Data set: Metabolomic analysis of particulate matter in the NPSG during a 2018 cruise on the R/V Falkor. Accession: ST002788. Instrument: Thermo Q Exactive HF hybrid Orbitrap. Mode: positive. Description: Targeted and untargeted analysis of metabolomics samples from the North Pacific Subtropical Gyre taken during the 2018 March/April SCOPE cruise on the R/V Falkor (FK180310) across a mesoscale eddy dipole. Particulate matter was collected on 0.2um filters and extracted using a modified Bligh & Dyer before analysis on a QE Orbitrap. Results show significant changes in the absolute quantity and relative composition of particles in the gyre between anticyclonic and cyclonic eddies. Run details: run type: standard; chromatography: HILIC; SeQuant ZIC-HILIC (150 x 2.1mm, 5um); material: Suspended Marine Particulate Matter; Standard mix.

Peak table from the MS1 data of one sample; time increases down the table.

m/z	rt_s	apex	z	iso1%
236.124	393	2.3e5	-	-
313.143	393	6.9e4	-	-
285.133	393	6.4e4	-	-
224.128	394	7.2e4	-	-
282.119	394	6.9e4	-	-
108.081	394	6.1e4	-	-
219.174	394	5.7e4	-	-
340.196	394	5.7e4	-	-
225.123	395	4.7e4	-	-
172.097	396	1.1e5	-	-
360.201	396	7.6e4	-	-
198.149	396	7.1e4	-	-
135.067	396	5.7e4	-	-
175.112	396	5.5e4	-	-
69.071	397	8.9e4	-	-
214.107	397	6.8e4	-	-
275.149	397	6.8e4	-	-
149.133	397	5.9e4	-	-
118.035	397	4.4e4	-	-
291.070	398	1.6e5	-	-
87.094	398	1.4e5	-	-
142.086	398	7.7e4	-	-
253.180	398	7.4e4	-	-
149.082	398	6.3e4	-	-
418.243	398	6.0e4	-	-
147.080	398	5.8e4	-	-
284.295	399	6.6e4	-	-
265.143	399	5.0e4	-	-
83.086	399	4.8e4	-	-
136.076	399	6.1e4	-	-
119.016	400	7.5e4	-	-
244.191	400	5.5e4	-	-
241.019	400	4.8e4	-	-
118.050	402	2.3e5	-	-
76.040	402	2.0e5	-	-
138.049	402	9.0e4	-	-
193.021	402	6.1e4	-	-
243.207	402	5.6e4	-	-
126.078	402	5.3e4	-	-
125.090	402	5.2e4	-	-
